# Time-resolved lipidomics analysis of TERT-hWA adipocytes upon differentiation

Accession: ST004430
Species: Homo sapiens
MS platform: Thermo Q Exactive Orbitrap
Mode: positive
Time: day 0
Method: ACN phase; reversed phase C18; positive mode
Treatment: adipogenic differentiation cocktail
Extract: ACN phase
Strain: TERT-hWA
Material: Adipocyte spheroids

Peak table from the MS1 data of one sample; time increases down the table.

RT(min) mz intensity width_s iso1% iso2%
0.77 476.3068 6.5e5 11 - -
0.77 525.2884 5.7e5 11 - -
0.77 520.3332 5.5e5 13 - -
0.77 291.1413 4.9e5 8 - -
0.77 319.1364 4.5e5 8 - -
0.77 564.3594 3.3e5 11 - -
0.77 292.2119 3.3e5 13 - -
0.77 569.3150 3.1e5 11 - -
0.77 457.2775 2.9e5 19 - -
0.77 613.3411 2.8e5 8 - -
0.77 608.3859 2.0e5 11 - -
0.77 657.3670 1.6e5 11 - -
0.81 363.1991 1.9e6 8 - -
0.81 300.2018 1.7e6 11 - -
0.81 344.2279 1.6e6 11 14 -
0.81 319.1728 1.4e6 8 - -
0.81 275.1466 1.3e6 8 - -
0.81 289.1260 9.9e5 8 - -
0.81 256.1756 8.7e5 11 - -
0.81 283.1753 7.1e5 11 - -
0.81 259.1155 5.4e5 8 - -
0.81 259.1326 4.6e5 11 - -
0.81 347.1678 4.2e5 8 - -
0.81 310.9128 3.0e5 13 - -
0.81 362.2412 3.0e5 13 - -
0.81 378.9004 2.8e5 11 - -
0.81 267.1447 2.2e5 13 - -
0.86 273.1674 3.8e6 11 11 -
0.86 367.1325 3.6e6 8 17 -
0.86 321.1310 2.5e6 11 16 -
0.86 267.1569 1.9e6 16 - -
0.86 421.2413 1.6e6 8 - -
0.86 299.1491 1.4e6 8 - -
0.86 331.2093 1.3e6 8 - -
0.86 269.1362 1.3e6 11 - -
0.86 251.1856 1.3e6 11 - -
0.86 284.2070 1.2e6 16 - -
0.86 257.2226 1.1e6 8 - -
0.86 416.2859 1.0e6 8 - -
0.86 285.1674 1.0e6 8 - -
0.86 389.1145 7.7e5 8 - -
0.86 257.1361 7.7e5 13 - -
0.86 358.2435 6.4e5 11 - -
0.86 337.1047 5.9e5 8 - -
0.86 316.1755 5.8e5 16 - -
0.86 301.1411 5.5e5 24 23 -
0.86 271.1519 5.0e5 13 - -
0.86 259.1518 4.5e5 13 - -
0.86 346.1838 3.7e5 8 - -
0.86 335.1253 3.6e5 24 - -
0.86 386.2753 3.1e5 8 - -
0.86 372.2594 3.0e5 8 - -
0.86 317.1737 2.9e5 8 - -
0.86 341.2175 2.9e5 8 - -
0.86 553.3201 2.8e5 8 - -
0.86 283.1309 2.8e5 8 - -
0.86 251.1256 2.8e5 16 - -
0.86 265.1413 2.7e5 13 - -
0.86 386.2385 2.6e5 13 - -
0.86 328.2332 2.6e5 8 - -
0.86 309.1673 2.5e5 11 - -
0.86 298.2227 2.5e5 11 - -
0.86 344.2073 2.5e5 19 - -
0.86 255.1206 2.4e5 8 - -
0.86 460.3122 2.4e5 8 - -
0.86 351.0996 2.3e5 27 - -
0.86 548.3646 2.3e5 11 - -
0.86 342.2123 2.1e5 8 - -
0.86 317.1936 2.1e5 13 - -
0.86 430.2648 1.8e5 13 - -
0.86 253.1412 1.7e5 19 - -
0.86 504.3386 1.7e5 8 - -
0.86 289.1415 1.7e5 8 - -
0.90 299.1104 1.4e6 11 - -
0.90 255.1569 7.2e5 16 - -
0.90 473.1472 5.6e5 11 - -
0.90 315.1780 3.8e5 16 - -
0.90 252.2172 3.4e5 8 - -
0.90 384.2959 3.3e5 8 - -
0.90 277.1285 3.2e5 16 - -
0.90 264.1809 1.7e5 16 - -
0.90 295.1524 1.6e5 24 - -
0.95 265.1889 2.1e6 8 - -
0.95 451.1651 1.5e6 11 - -
0.95 468.1918 1.3e6 11 21 -
0.95 262.1143 2.7e5 16 - -
0.95 496.2231 2.2e5 8 - -
0.95 377.2301 1.9e5 11 - -
0.99 299.2695 1.6e6 8 - -
0.99 279.0936 6.1e5 11 19 -
0.99 379.2457 5.5e5 14 - -
0.99 299.1831 2.8e5 13 - -
0.99 251.1622 2.0e5 13 - -
1.04 263.0817 2.2e6 8 - -
1.04 285.0637 1.2e6 8 - -
1.04 277.1777 8.1e5 11 - -
1.04 317.1361 3.6e5 8 - -
1.04 300.2536 3.3e5 11 - -
1.04 272.1857 2.8e5 11 - -
1.04 300.2169 1.7e5 13 - -
